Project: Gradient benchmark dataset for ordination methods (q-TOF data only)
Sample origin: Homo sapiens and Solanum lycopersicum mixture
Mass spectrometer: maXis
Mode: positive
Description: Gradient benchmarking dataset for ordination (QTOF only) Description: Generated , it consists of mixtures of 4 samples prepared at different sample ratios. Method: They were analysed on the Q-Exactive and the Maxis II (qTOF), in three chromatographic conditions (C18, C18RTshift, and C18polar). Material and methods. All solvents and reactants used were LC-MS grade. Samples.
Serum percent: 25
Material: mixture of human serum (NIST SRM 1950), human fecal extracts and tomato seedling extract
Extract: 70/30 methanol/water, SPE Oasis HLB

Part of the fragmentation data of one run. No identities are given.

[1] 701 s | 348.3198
+++ (over 33%): 348.3249. ++ (8 to 33%): 166.1223. + (up to 8%): 86.0918, 109.0996, 112.0736, 119.0842, 140.1046, 152.1028, 153.1101, 278.2521.

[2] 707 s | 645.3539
+++ (over 33%): 282.2780. ++ (8 to 33%): 283.2816, 286.0272, 318.0534, 346.0821, 645.3579. + (up to 8%): 288.0255, 364.0938, 365.0937.

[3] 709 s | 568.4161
+++ (over 33%): 119.0831, 133.1005, 143.0861, 145.0995, 147.1158, 157.1019, 171.1170, 173.1322, 185.1332, 191.1434, 197.1324, 209.1333, 211.1476, 237.1647.

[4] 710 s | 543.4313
+++ (over 33%): 165.0909. ++ (8 to 33%): 166.0944, 256.2614, 285.3002, 311.3077. + (up to 8%): 167.1240, 229.0615, 284.3016, 358.3529, 418.3687.

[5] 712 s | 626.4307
+++ (over 33%): 623.0326. ++ (8 to 33%): 541.0078, 624.0363. + (up to 8%): 542.0102, 608.4321, 622.0245.

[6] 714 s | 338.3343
+++ (over 33%): 93.0684, 95.0833, 97.0629, 97.1001, 100.0724, 107.0840, 109.0973, 111.0779, 114.0906, 121.0995, 125.0953, 135.1154, 149.1304, 303.3025.

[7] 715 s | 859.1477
+++ (over 33%): 283.0202. ++ (8 to 33%): 575.4993, 857.5128. + (up to 8%): 152.1566, 213.1335, 227.9862, 279.2125, 284.0323, 576.5065, 721.3268.

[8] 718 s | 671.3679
+++ (over 33%): 308.2946. ++ (8 to 33%): 184.0708, 286.0251, 288.0239, 308.2421, 309.2971, 318.0515, 320.0480. + (up to 8%): 159.1150, 209.0769, 252.2635, 279.2322, 364.0977, 407.1296.

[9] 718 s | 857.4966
+++ (over 33%): 283.0180. ++ (8 to 33%): 284.0186, 575.5026. + (up to 8%): 111.0792, 184.0743, 233.1761, 263.2333, 576.5054, 597.4862.

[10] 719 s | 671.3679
+++ (over 33%): 308.2945. ++ (8 to 33%): 286.0273, 309.2974, 318.0529. + (up to 8%): 346.0816, 364.0929.

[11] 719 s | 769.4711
+++ (over 33%): 184.0744, 255.2098, 491.2599, 492.2653, 519.2968, 712.5847. ++ (8 to 33%): 137.1278, 159.1149, 335.2488, 357.2815, 491.1976, 520.2996, 694.5843, 754.6137.

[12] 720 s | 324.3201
+++ (over 33%): 86.0945. ++ (8 to 33%): 136.0537, 220.8695, 233.8926.

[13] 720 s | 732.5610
+++ (over 33%): 339.2664, 414.3009. ++ (8 to 33%): 184.0725, 215.1762, 321.2569, 340.2725, 415.3042. + (up to 8%): 149.1309, 161.1324, 175.1486, 201.1626, 252.1566, 304.1906, 416.3050.

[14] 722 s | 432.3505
+++ (over 33%): 151.0737, 164.0811, 191.1062. ++ (8 to 33%): 152.0842, 189.0894, 192.1069. + (up to 8%): 93.0693, 123.0805, 137.0580, 163.0767, 165.0969, 190.0904, 203.1054, 220.0956.

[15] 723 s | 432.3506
+++ (over 33%): 151.0747, 191.1052. ++ (8 to 33%): 152.0811, 164.0822, 189.0897, 192.1100. + (up to 8%): 135.0774, 177.0878, 203.1055, 205.1219.

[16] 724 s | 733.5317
+++ (over 33%): 339.2673, 414.3000. ++ (8 to 33%): 149.1328, 158.0828, 184.0723, 215.1761, 229.1633, 239.1799, 304.1873, 321.2575, 340.2731, 415.3045. + (up to 8%): 203.1740, 252.1633.

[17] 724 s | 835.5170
+++ (over 33%): 575.5059, 576.5055. ++ (8 to 33%): 184.0712, 263.2320, 833.6335. + (up to 8%): 109.0981, 163.1494, 164.1534, 195.0961, 239.2287, 313.2719, 327.1775, 337.2578, 577.5137.

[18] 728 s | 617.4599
+++ (over 33%): 477.9882, 540.0062, 558.0154. ++ (8 to 33%): 331.9523, 335.2181, 339.2541, 351.9532, 393.9617, 413.9813, 415.9707, 416.9635, 455.9834, 475.9944, 615.4507.

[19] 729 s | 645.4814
+++ (over 33%): 645.4879. + (up to 8%): 183.1812, 184.8855, 193.0865, 197.0784, 239.0298, 643.4973.

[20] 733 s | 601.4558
+++ (over 33%): 601.4619. ++ (8 to 33%): 599.4609. + (up to 8%): 171.1095, 209.0777, 223.1280, 267.0899.

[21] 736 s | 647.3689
+++ (over 33%): 282.2765. ++ (8 to 33%): 197.0697, 208.0614, 283.2788, 334.0914, 509.4992, 615.3444, 645.4892. + (up to 8%): 198.0595, 313.1621, 316.0713, 357.2810, 508.4954, 616.3803.

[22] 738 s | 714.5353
+++ (over 33%): 262.2519. ++ (8 to 33%): 233.2302, 250.2543, 263.2549, 280.2649, 516.4743, 518.4863, 534.4915. + (up to 8%): 123.0296, 215.1729, 250.2178, 272.2563, 485.3633, 600.5007.

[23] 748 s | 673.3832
+++ (over 33%): 308.2938. ++ (8 to 33%): 184.0720, 309.2980, 334.0799, 641.3663. + (up to 8%): 288.0414, 316.0672, 336.0873, 355.2661.

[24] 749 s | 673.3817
+++ (over 33%): 308.2947. ++ (8 to 33%): 309.2949, 334.0859. + (up to 8%): 208.0578, 288.0418, 308.2534, 316.0729, 641.3679.

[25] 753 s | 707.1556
+++ (over 33%): 134.9795, 184.0719, 495.2617, 595.4683, 596.4744, 607.3818. ++ (8 to 33%): 95.0864, 135.1158, 151.1454, 224.0606, 551.3282, 552.3298, 597.4791, 705.5189.

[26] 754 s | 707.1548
+++ (over 33%): 134.9807, 184.0729, 223.0614, 299.0618, 300.0597, 301.0663, 355.0626, 356.0765, 357.0755, 359.0253, 361.0355, 495.2628, 595.4686, 596.4656.

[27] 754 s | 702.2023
+++ (over 33%): 184.0707, 223.0629, 285.0109, 299.0618, 355.0690, 356.0695, 359.0270. ++ (8 to 33%): 225.0443, 286.0100, 300.0621, 341.0179, 357.0691, 371.1013, 429.0900.

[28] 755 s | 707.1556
+++ (over 33%): 184.0740, 223.0624, 225.0458, 299.0646, 300.0613, 301.0612, 355.0681, 356.0734, 357.0687, 359.0324, 360.0252, 361.0256. ++ (8 to 33%): 224.0672, 287.0067.

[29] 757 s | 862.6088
+++ (over 33%): 264.2675, 520.5065. ++ (8 to 33%): 252.2699, 265.2728, 282.2777, 521.5109. + (up to 8%): 283.0205, 490.4988, 502.4988, 503.5036, 522.5137, 844.6157.

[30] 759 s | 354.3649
+++ (over 33%): 284.2935. ++ (8 to 33%): 102.0902, 109.1015, 173.1384, 186.1816, 285.3072, 294.0768.

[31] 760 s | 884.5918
+++ (over 33%): 305.9801, 307.1083, 430.3326.

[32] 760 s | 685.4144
+++ (over 33%): 169.0252, 264.2677, 571.4778, 573.4924, 574.4880. ++ (8 to 33%): 121.0989, 133.0992, 252.2695, 261.2190, 265.2685, 299.0659, 510.4864, 575.5031, 576.4977.

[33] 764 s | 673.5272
+++ (over 33%): 309.2566, 337.2515, 355.2619. ++ (8 to 33%): 215.1792, 227.1431, 245.1531, 310.2624, 338.2566, 356.2657. + (up to 8%): 145.1009, 149.1305, 199.1469, 319.2417, 357.2731.

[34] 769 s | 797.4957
+++ (over 33%): 184.0717, 519.2974, 520.3010, 538.5209. ++ (8 to 33%): 101.0205, 173.1231, 180.1885, 183.1360, 209.1139, 257.1982, 279.1916, 307.1327, 326.3057, 335.2443.

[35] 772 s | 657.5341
+++ (over 33%): 357.2763, 358.2828. ++ (8 to 33%): 137.1318, 161.1312, 163.1489, 175.1462, 177.1673, 201.1617, 243.2108, 247.1685, 247.2418, 249.1829, 261.1848, 265.2521.

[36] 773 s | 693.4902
+++ (over 33%): 282.2925, 319.2230, 321.2429, 322.2503, 395.2558, 435.2807, 552.5347, 691.5016. ++ (8 to 33%): 79.0522, 190.8993, 283.2502, 296.2577, 522.4914, 690.9778.

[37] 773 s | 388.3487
+++ (over 33%): 122.0949. ++ (8 to 33%): 106.0633, 107.0670, 123.1016. + (up to 8%): 201.0885.

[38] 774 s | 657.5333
+++ (over 33%): 357.2782. ++ (8 to 33%): 147.1145, 201.1626, 215.1782, 243.2103, 247.2421, 249.1834, 261.1858, 265.2524, 358.2833. + (up to 8%): 135.1158, 149.1299, 175.1438, 235.1688.

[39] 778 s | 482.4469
+++ (over 33%): 264.2663. ++ (8 to 33%): 208.2040, 236.2376, 265.2713, 282.2770. + (up to 8%): 149.0974, 223.0563, 252.2639.

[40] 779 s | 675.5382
+++ (over 33%): 357.2769. ++ (8 to 33%): 184.0709, 195.1389, 221.1592, 247.1643, 275.1988, 339.2675, 358.2797. + (up to 8%): 135.1154, 147.1168, 149.1353, 175.1480, 215.1827, 261.1820.

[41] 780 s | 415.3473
+++ (over 33%): 151.0745. ++ (8 to 33%): 119.0826, 123.0394, 123.0796, 135.0802, 152.0782, 159.1129, 173.0947, 177.0902, 178.0887, 187.1100, 190.0963, 191.1090, 205.1216.

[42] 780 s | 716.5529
+++ (over 33%): 264.2687. ++ (8 to 33%): 252.2710, 265.2689, 282.2856, 518.4873, 519.4932, 536.5096. + (up to 8%): 184.0733, 247.2417, 253.2825, 506.4851, 520.5048, 537.5139, 698.5503.

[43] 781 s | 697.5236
+++ (over 33%): 321.2379, 323.2564, 397.2721, 695.5176. ++ (8 to 33%): 95.0846, 184.0737, 190.9067, 194.9992, 201.1647, 264.2668, 322.2331, 336.3223, 397.2331, 398.2755.

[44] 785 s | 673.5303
+++ (over 33%): 299.2569, 357.2790. ++ (8 to 33%): 95.0855, 141.1264, 193.1287, 201.1651, 215.1470, 215.1810, 221.1548, 281.2480, 300.2635, 358.2812. + (up to 8%): 207.1473, 263.2391.

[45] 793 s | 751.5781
+++ (over 33%): 357.2793. ++ (8 to 33%): 175.1484, 275.2026, 358.2788, 647.4261. + (up to 8%): 136.1210, 157.1205, 165.0927, 189.1591, 195.1390, 321.2300, 359.2942, 387.1863, 648.4330.

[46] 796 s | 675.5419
+++ (over 33%): 357.2778. ++ (8 to 33%): 149.1306, 261.1850, 265.2517, 275.1995, 339.2680, 358.2825. + (up to 8%): 135.1154, 163.1474, 215.1791, 221.1519, 247.1698, 283.2638, 321.2568.

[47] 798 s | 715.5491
+++ (over 33%): 357.2786, 359.2957. ++ (8 to 33%): 95.0851, 135.1161, 149.1292, 195.1393, 221.1542, 245.2208, 247.1715, 249.1817, 263.2030, 339.2699, 358.2816, 360.3004.

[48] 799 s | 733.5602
+++ (over 33%): 357.2775. ++ (8 to 33%): 135.1157, 149.1325, 163.1480, 189.1638, 195.1356, 215.1790, 221.1528, 235.1697, 249.1833, 263.2020, 358.2828, 359.2942, 360.2983.

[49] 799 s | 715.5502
+++ (over 33%): 357.2779, 358.2804, 359.2926. ++ (8 to 33%): 135.1149, 149.1295, 163.1473, 181.1203, 189.1643, 195.1384, 221.1565, 249.1865, 263.2020, 323.2730, 360.2975.

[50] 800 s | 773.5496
+++ (over 33%): 184.0713, 415.2831, 416.2850. ++ (8 to 33%): 107.0858, 149.1324, 166.1305, 245.1914, 357.2745, 358.2821, 359.2870, 360.2975, 413.1898, 606.4180, 771.5465.

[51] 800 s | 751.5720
+++ (over 33%): 357.2775. ++ (8 to 33%): 195.1370, 358.2805, 359.2924. + (up to 8%): 135.1161, 149.1308, 163.1479, 177.1631, 189.1611, 215.1794, 221.1530, 247.1706, 339.2664, 360.3001.

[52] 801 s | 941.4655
+++ (over 33%): 773.5684, 774.5722. ++ (8 to 33%): 775.5662. + (up to 8%): 251.1232, 415.2819, 773.4122, 895.4628.

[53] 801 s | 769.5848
+++ (over 33%): 357.2766, 359.2921. ++ (8 to 33%): 184.0756, 195.1391, 263.1995, 339.2711, 341.2813, 358.2801, 360.3018, 415.2846. + (up to 8%): 149.1279, 205.1946, 209.1478, 716.5712.

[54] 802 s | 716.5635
+++ (over 33%): 323.2691, 341.2814, 357.2789, 359.2936, 416.3135. ++ (8 to 33%): 121.1004, 149.1282, 163.1470, 181.1216, 324.2780, 342.2863, 358.2827, 360.2982, 417.3226.

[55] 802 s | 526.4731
+++ (over 33%): 236.2359. ++ (8 to 33%): 224.2355, 237.2393, 254.2475. + (up to 8%): 225.2423, 236.1913.

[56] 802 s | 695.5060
+++ (over 33%): 321.2390. ++ (8 to 33%): 322.2453. + (up to 8%): 147.1196, 175.0967, 217.1493, 234.1674, 244.2132, 264.2641, 321.1681, 397.2750, 398.2645, 421.2356.

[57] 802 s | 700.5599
+++ (over 33%): 264.2685. ++ (8 to 33%): 252.2685, 265.2704, 282.2810. + (up to 8%): 520.5102, 697.5232.

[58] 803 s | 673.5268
+++ (over 33%): 299.2578, 357.2795. ++ (8 to 33%): 109.0997, 111.1161, 141.1273, 149.1306, 245.2287, 253.2538, 261.1844, 263.2374, 281.2495, 311.2711, 339.2649, 358.2856.

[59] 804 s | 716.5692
+++ (over 33%): 341.2817, 416.3153, 417.3200. ++ (8 to 33%): 135.1136, 149.1326, 323.2726, 324.2759, 342.2803, 357.2816, 359.2963. + (up to 8%): 158.0796, 163.1461, 299.2721, 538.5197.

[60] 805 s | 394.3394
+++ (over 33%): 394.3452. ++ (8 to 33%): 134.0953, 322.2497. + (up to 8%): 323.2653, 335.1939.
